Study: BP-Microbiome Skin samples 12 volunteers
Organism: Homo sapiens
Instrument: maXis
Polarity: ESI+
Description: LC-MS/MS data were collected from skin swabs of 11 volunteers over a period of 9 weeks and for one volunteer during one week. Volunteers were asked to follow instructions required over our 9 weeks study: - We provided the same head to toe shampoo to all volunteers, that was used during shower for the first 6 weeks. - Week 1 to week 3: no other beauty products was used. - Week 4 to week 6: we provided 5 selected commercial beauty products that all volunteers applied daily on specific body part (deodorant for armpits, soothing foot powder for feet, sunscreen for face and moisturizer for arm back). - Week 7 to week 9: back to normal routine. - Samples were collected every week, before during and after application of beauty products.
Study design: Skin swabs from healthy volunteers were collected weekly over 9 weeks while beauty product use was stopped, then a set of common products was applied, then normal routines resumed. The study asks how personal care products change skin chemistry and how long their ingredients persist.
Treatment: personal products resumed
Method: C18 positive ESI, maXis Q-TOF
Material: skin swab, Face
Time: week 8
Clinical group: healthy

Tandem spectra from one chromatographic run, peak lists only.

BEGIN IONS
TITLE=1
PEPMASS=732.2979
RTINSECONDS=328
140.066 615
145.026 255
161.060 320
177.054 999
221.050 225
223.151 275
227.127 245
253.126 265
275.206 245
295.065 260
305.158 265
319.151 250
367.042 240
427.268 225
445.200 300
454.980 305
456.156 225
460.202 240
471.223 225
476.277 225
498.057 340
527.226 350
591.232 255
601.129 225
614.317 290
626.398 245
631.339 295
729.437 310
END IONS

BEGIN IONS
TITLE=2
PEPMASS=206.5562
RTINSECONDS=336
105.031 159
109.062 176
145.098 156
160.990 135
165.989 264
176.995 132
195.047 999
195.091 146
197.004 159
197.121 88
204.055 345
END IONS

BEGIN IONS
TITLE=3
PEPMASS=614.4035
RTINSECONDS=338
103.076 162
133.080 150
141.089 157
217.122 137
219.168 132
227.133 117
233.122 162
252.263 212
263.122 130
282.276 999
283.211 122
283.282 202
284.825 132
286.209 142
300.290 482
300.371 172
301.291 227
302.297 155
312.133 160
315.118 115
322.273 117
337.111 215
337.286 147
401.231 132
517.330 125
523.302 120
553.452 130
577.340 167
END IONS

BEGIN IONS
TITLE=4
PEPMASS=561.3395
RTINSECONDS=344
93.072 652
143.100 652
171.177 582
291.188 539
292.196 382
303.182 452
305.165 443
315.192 408
319.179 426
324.242 469
343.046 417
343.134 478
345.208 487
359.219 547
389.943 704
401.259 391
402.235 382
414.309 426
415.256 391
424.237 504
444.244 565
447.291 400
463.346 426
500.050 400
505.296 417
508.470 478
511.253 408
561.336 999
END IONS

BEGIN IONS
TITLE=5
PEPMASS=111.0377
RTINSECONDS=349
79.019 999
80.979 769
83.056 700
87.008 838
88.022 769
97.028 666
98.031 241
END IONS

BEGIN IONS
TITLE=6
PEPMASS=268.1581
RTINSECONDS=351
95.085 314
123.111 107
135.083 586
136.898 479
137.136 388
139.161 306
140.070 520
141.101 173
151.978 470
157.104 396
157.121 454
170.159 421
197.051 297
201.192 50
205.198 297
231.205 462
233.180 479
235.206 999
239.137 495
249.219 372
251.200 875
259.085 50
268.159 586
END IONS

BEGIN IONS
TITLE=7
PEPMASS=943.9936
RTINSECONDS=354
140.073 459
156.096 426
159.103 369
194.093 418
197.101 434
218.927 524
304.197 385
355.102 336
381.265 377
387.333 434
403.081 352
411.240 483
429.202 467
433.252 442
436.834 352
448.225 500
589.257 336
616.329 328
622.409 344
653.432 385
688.376 360
809.103 336
868.482 344
887.301 344
892.870 467
910.509 475
940.591 360
943.987 999
END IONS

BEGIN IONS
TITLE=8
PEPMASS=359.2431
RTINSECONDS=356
125.094 579
133.103 305
144.104 233
147.143 264
163.077 579
171.006 228
187.090 285
189.033 238
196.103 243
196.123 316
199.136 456
217.142 999
218.148 300
229.157 305
253.224 331
262.282 373
267.247 300
283.164 259
297.272 269
313.194 254
316.960 238
318.189 228
321.281 274
324.221 280
341.197 233
342.234 269
343.160 264
345.115 223
END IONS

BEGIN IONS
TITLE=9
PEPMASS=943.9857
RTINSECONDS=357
157.121 613
174.095 666
234.045 866
265.135 706
281.057 600
288.099 586
297.224 586
323.158 600
346.005 693
355.139 613
371.274 706
394.155 626
421.349 600
427.231 732
467.356 679
501.136 999
503.252 653
521.317 639
645.185 613
645.372 799
670.298 626
760.989 879
803.261 639
865.268 799
890.946 600
912.316 746
941.908 773
942.317 732
END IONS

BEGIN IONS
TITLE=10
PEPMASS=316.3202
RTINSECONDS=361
105.031 247
106.048 247
123.119 233
137.029 271
149.059 219
151.112 247
153.088 290
163.146 200
184.102 257
211.205 209
220.217 371
235.196 243
248.884 176
253.183 128
254.282 190
259.078 138
260.238 219
266.295 147
269.311 309
272.902 195
273.197 152
283.224 243
298.310 504
299.187 233
299.270 257
299.314 276
300.233 219
316.317 999
END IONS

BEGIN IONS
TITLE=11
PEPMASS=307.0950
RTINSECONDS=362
90.974 302
105.031 270
107.065 368
111.118 335
117.068 355
151.100 500
163.075 999
165.091 335
179.111 388
193.120 408
220.065 342
263.206 394
280.198 381
288.937 421
290.239 184
291.107 322
291.190 355
291.843 184
307.098 644
END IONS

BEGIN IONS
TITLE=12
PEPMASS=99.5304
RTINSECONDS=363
75.462 46
80.995 450
88.020 328
90.525 579
92.158 76
97.531 496
99.531 999
END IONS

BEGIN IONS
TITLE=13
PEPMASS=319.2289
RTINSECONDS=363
83.089 524
95.081 272
97.100 412
107.088 419
109.105 517
135.120 300
139.934 265
185.102 349
221.068 335
222.192 405
245.188 384
245.243 335
246.197 510
254.218 342
255.176 328
261.111 252
269.314 133
273.189 999
274.191 224
275.190 461
275.245 168
284.155 314
299.314 342
300.319 119
317.327 461
END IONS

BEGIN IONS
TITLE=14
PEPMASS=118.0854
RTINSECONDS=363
108.661 31
118.086 999
END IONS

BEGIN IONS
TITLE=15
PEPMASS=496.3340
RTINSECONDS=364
121.098 455
124.997 500
149.134 515
177.092 507
178.128 611
184.074 999
185.077 395
210.065 500
231.038 350
271.164 418
281.190 358
295.232 403
305.252 343
317.278 328
351.287 365
358.146 283
365.284 358
383.177 336
415.294 634
416.316 507
425.142 291
435.273 388
441.224 336
443.340 403
458.111 291
477.293 328
479.341 306
496.331 723
END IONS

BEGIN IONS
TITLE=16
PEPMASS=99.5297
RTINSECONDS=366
79.016 300
99.528 999
END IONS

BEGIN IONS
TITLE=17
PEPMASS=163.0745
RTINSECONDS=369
84.957 284
105.035 541
119.048 206
126.945 64
143.996 445
145.005 229
155.060 335
163.073 999
END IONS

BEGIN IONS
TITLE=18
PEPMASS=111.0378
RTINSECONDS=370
88.024 999
89.936 297
96.004 421
97.877 226
END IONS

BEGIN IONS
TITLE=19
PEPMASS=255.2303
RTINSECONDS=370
81.068 416
85.100 999
111.080 672
111.119 654
115.089 637
125.093 539
129.091 663
139.114 813
149.064 460
149.132 416
151.097 354
153.123 442
153.152 645
154.170 539
155.164 398
157.116 539
163.075 362
163.151 849
167.154 442
181.153 380
185.157 566
195.169 557
195.202 274
199.172 451
219.211 690
232.021 274
237.216 442
239.201 433
END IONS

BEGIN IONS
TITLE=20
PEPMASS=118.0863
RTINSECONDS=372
116.008 137
116.027 153
118.084 999
END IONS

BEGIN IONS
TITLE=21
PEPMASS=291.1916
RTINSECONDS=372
107.074 443
109.066 368
163.156 156
205.122 275
237.220 343
255.238 306
263.971 425
275.202 250
275.255 293
291.191 999
END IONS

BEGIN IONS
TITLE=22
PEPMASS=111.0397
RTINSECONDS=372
79.016 619
88.023 999
96.010 652
97.027 760
98.013 640
100.005 565
109.041 662
111.041 445
END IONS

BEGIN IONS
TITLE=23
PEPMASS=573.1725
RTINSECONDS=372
125.093 104
128.074 93
189.129 88
191.136 102
194.085 83
201.130 82
210.974 93
233.074 83
287.162 80
291.199 105
295.226 82
347.194 100
347.257 82
362.138 87
368.167 87
369.106 88
374.834 121
413.254 83
465.180 90
492.262 93
524.331 138
534.347 87
555.320 116
570.279 88
570.364 95
571.395 80
571.457 85
573.171 999
END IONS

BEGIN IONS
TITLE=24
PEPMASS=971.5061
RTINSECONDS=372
97.027 375
127.046 485
139.111 602
165.127 463
211.133 478
295.226 345
319.176 999
321.171 367
331.163 360
333.195 639
339.187 382
356.252 404
365.148 375
373.257 375
412.200 470
453.265 397
459.260 345
462.017 389
473.273 411
474.282 397
477.285 492
495.607 360
496.001 330
531.296 330
547.330 330
615.259 330
715.335 382
839.328 330
END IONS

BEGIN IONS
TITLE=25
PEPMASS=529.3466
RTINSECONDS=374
95.087 644
109.062 618
126.097 605
136.118 683
140.068 894
180.148 855
193.120 894
215.147 802
217.008 657
221.163 999
273.020 579
303.858 631
309.169 579
323.159 579
324.232 868
333.275 605
351.314 592
372.148 802
392.125 736
399.171 999
403.257 802
411.329 605
413.274 855
427.088 683
488.314 710
491.292 749
511.182 618
511.411 631
END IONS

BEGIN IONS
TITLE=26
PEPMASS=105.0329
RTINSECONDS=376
95.042 169
102.969 181
105.032 999
END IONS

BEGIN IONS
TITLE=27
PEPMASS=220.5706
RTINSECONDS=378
99.045 402
105.033 698
130.858 177
131.000 355
179.001 431
185.083 284
191.056 331
197.009 325
204.106 248
209.063 999
209.127 154
210.065 431
215.029 414
218.069 118
218.869 95
218.983 290
219.069 136
END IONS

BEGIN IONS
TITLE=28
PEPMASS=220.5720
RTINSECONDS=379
83.083 744
105.033 566
126.068 644
137.061 744
157.056 710
160.992 599
164.979 566
175.820 67
179.006 766
198.015 278
203.051 466
203.179 566
205.079 544
206.074 633
209.060 755
215.019 999
218.077 843
219.051 433
END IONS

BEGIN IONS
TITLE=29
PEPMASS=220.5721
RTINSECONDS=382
105.030 999
160.990 644
176.115 354
179.001 798
197.012 330
215.026 395
END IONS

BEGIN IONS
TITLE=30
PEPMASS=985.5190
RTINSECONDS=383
100.003 353
127.035 451
145.047 759
153.130 368
181.153 443
189.159 428
211.203 428
212.214 436
311.192 466
313.223 353
333.186 458
334.192 421
336.199 473
347.200 398
368.143 481
375.307 421
400.339 360
403.883 368
445.239 999
465.823 406
473.279 601
474.284 451
627.418 406
667.409 398
676.271 368
689.327 601
713.368 466
726.479 383
END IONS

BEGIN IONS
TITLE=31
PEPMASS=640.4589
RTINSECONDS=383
101.059 536
135.078 418
141.096 472
163.077 409
183.100 490
185.140 708
244.214 463
304.045 454
312.222 999
318.221 527
321.196 627
324.228 400
329.219 545
329.248 400
332.209 490
339.167 581
365.129 726
404.275 654
407.298 418
419.338 445
430.321 618
470.326 463
585.393 545
608.425 472
620.427 409
623.282 545
627.518 545
638.406 372
END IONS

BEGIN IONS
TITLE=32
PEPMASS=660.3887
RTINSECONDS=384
124.085 298
137.138 270
163.090 275
173.092 488
189.104 309
203.184 382
273.109 309
275.166 292
300.151 303
320.156 270
343.212 309
349.179 517
350.185 281
359.219 258
365.134 999
365.991 264
366.138 600
373.203 309
438.398 331
455.188 314
469.309 270
472.342 286
489.263 387
555.333 264
627.329 286
627.393 337
641.428 427
657.442 348
END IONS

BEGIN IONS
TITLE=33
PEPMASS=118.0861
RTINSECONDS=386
102.053 190
118.085 999
END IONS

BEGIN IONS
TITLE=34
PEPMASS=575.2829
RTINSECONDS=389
117.087 129
125.097 112
149.019 139
166.094 137
167.100 108
205.078 118
217.163 102
230.947 118
239.096 102
249.141 104
271.089 131
293.264 124
296.124 102
299.049 104
309.168 133
317.133 100
327.223 147
371.148 112
393.220 149
411.320 114
455.323 145
471.318 108
495.333 122
496.478 106
505.256 108
557.373 104
568.926 141
575.283 999
END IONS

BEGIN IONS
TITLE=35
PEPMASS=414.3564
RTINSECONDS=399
97.100 320
121.063 257
127.070 245
144.099 303
169.105 268
171.133 297
213.165 394
222.172 325
228.177 308
233.067 291
236.827 451
257.114 251
272.158 263
278.888 240
279.204 342
297.176 257
307.695 325
312.266 451
314.177 422
334.306 234
335.190 280
345.233 234
369.277 285
371.247 251
375.242 251
379.292 320
398.159 365
414.360 999
END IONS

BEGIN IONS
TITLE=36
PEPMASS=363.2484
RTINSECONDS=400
121.103 323
127.115 323
131.086 195
151.105 341
164.077 231
179.141 292
193.089 420
207.171 256
212.113 219
213.145 91
217.137 378
226.953 225
285.924 274
307.009 213
334.205 299
341.230 244
357.237 231
363.248 999
END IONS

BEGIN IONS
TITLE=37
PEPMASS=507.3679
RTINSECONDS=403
89.058 680
95.097 669
111.081 680
133.088 724
135.118 812
140.087 691
171.058 582
219.118 669
219.218 658
220.935 592
221.135 658
225.151 867
227.178 801
249.138 823
301.209 604
305.238 582
313.775 647
350.274 625
357.778 669
358.301 592
406.248 779
406.762 604
407.358 878
414.754 691
476.828 702
477.354 669
498.474 801
498.853 999
END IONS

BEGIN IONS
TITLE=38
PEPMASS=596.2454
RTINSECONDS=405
105.033 228
108.090 199
113.062 253
121.035 214
133.085 195
149.059 521
150.062 206
163.075 999
164.078 228
164.102 286
221.128 442
229.051 195
233.189 192
283.152 366
289.160 253
292.176 210
322.226 203
325.236 308
341.104 670
343.226 206
348.792 253
369.136 300
371.239 264
482.183 192
509.160 192
518.379 203
576.352 203
593.923 203
END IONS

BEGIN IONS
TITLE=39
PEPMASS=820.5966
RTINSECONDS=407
107.086 226
113.127 172
133.083 475
134.087 214
177.110 486
215.111 222
221.133 226
284.198 180
300.202 234
312.301 188
315.219 188
355.281 165
371.220 226
383.193 314
386.183 176
423.107 276
427.424 264
431.309 210
474.292 172
475.307 188
479.266 172
492.332 195
513.264 176
531.107 168
577.331 237
627.528 180
691.399 241
820.594 999
END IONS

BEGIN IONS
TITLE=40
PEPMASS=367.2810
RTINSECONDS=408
89.058 200
102.063 218
130.100 229
175.085 58
177.108 65
181.086 178
181.120 131
215.138 131
222.062 233
288.825 193
297.909 207
310.285 167
313.258 164
313.293 254
314.258 65
321.235 149
324.324 164
328.206 149
329.204 185
331.253 84
333.278 127
349.289 156
351.187 127
364.187 145
365.130 327
365.189 233
365.737 225
367.280 999
END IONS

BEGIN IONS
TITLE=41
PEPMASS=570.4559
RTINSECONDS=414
89.062 114
99.122 117
106.082 107
107.084 105
117.089 98
128.153 86
133.084 193
165.040 119
183.213 89
195.122 124
223.151 95
233.957 112
239.152 93
279.197 93
284.269 114
297.235 109
351.246 149
352.887 109
361.276 114
371.233 149
413.209 95
428.259 116
536.359 88
553.432 389
554.438 98
567.381 93
567.628 96
570.456 999
END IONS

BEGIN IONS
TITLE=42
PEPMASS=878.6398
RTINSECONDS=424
89.056 145
111.115 180
117.095 131
123.042 175
127.149 191
133.084 309
177.109 169
183.208 131
209.009 158
227.238 128
271.267 156
343.223 131
351.239 197
364.798 156
395.355 221
444.328 183
499.362 150
529.340 147
530.017 126
533.878 139
555.057 158
602.114 156
622.448 153
635.415 172
653.467 177
852.753 166
861.535 142
878.641 999
END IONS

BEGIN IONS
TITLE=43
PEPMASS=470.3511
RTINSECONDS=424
95.087 431
99.079 241
102.067 344
109.107 271
110.102 289
119.083 284
133.089 999
145.048 233
173.081 280
173.160 310
177.102 293
177.143 289
199.124 271
221.136 258
232.124 258
276.150 301
279.190 228
295.686 250
311.234 233
323.208 327
351.257 297
362.728 349
370.726 245
373.230 327
452.357 276
455.366 250
461.841 461
462.834 258
END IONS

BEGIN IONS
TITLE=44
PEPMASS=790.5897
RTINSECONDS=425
89.058 173
102.967 97
114.138 106
117.092 88
127.149 74
131.074 92
133.086 232
141.160 94
177.112 130
183.208 80
221.138 110
228.240 89
285.178 135
297.172 95
404.747 97
415.265 106
464.319 80
471.243 180
472.237 147
473.240 203
534.255 82
575.437 76
599.337 85
723.525 123
746.315 76
773.558 150
786.665 106
790.586 999
END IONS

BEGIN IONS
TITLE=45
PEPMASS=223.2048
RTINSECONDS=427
95.085 379
97.104 257
107.084 522
109.097 424
123.117 477
135.115 795
149.130 416
171.034 424
174.991 272
200.968 363
202.115 416
205.196 477
213.073 325
217.084 386
223.202 999
END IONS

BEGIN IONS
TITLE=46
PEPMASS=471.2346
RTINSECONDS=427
85.061 136
86.095 136
89.056 145
107.088 128
123.115 119
125.099 174
127.039 152
139.105 145
142.942 133
159.099 136
177.019 157
178.078 119
182.109 157
195.121 117
223.181 162
237.198 124
318.980 178
327.289 171
355.248 138
392.330 126
397.307 138
411.284 128
423.194 124
437.408 119
439.314 124
453.329 138
469.349 131
471.236 999
END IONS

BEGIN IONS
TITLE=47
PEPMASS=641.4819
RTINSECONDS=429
89.058 535
93.929 356
133.085 394
134.089 286
140.085 249
159.121 356
177.113 497
192.104 249
239.084 263
244.854 314
255.234 999
256.236 352
256.299 295
265.194 310
283.178 314
303.189 356
309.197 263
346.242 263
392.156 281
439.264 352
441.262 281
460.292 272
572.222 253
618.305 267
625.443 347
639.270 324
639.396 249
641.475 694
END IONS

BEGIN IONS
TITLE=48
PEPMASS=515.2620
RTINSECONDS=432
81.032 45
89.062 40
133.086 48
151.117 37
173.115 42
191.174 40
227.181 45
267.162 42
285.177 104
286.181 46
303.183 48
304.194 36
313.184 47
321.238 43
379.242 34
383.236 36
390.265 36
395.316 77
396.332 34
397.272 49
435.295 51
435.370 86
437.372 53
481.084 34
495.367 39
513.296 40
513.349 120
515.261 999
END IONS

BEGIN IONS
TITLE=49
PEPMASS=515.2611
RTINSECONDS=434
113.144 220
133.087 199
140.068 230
187.141 192
220.217 185
235.017 203
239.151 172
249.144 209
285.171 206
287.206 182
303.116 258
303.185 312
304.197 189
307.190 213
321.189 199
321.214 185
408.382 261
415.921 175
430.306 175
435.369 519
438.369 292
455.320 172
463.347 216
464.224 216
477.358 179
482.318 189
513.350 817
515.262 999
END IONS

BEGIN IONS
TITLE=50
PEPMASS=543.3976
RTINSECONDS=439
89.056 237
107.068 314
117.087 233
127.151 264
133.085 999
146.110 242
166.094 385
177.108 269
208.136 273
232.134 251
240.155 260
262.127 237
262.149 260
283.167 287
287.175 287
301.954 255
305.745 269
345.210 260
375.730 260
385.238 273
489.328 242
507.358 246
527.978 314
529.395 269
535.377 340
535.894 282
535.924 336
540.445 358
END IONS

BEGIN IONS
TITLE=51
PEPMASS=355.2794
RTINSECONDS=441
101.039 225
121.098 211
151.146 321
155.141 229
164.948 234
175.145 225
217.125 174
218.912 202
228.116 234
249.131 252
254.244 211
256.821 220
263.236 215
264.239 179
288.926 220
291.191 257
303.300 238
308.875 202
309.231 211
321.310 215
322.715 312
322.779 215
331.162 266
338.337 564
338.398 261
339.341 752
353.271 884
355.283 999
END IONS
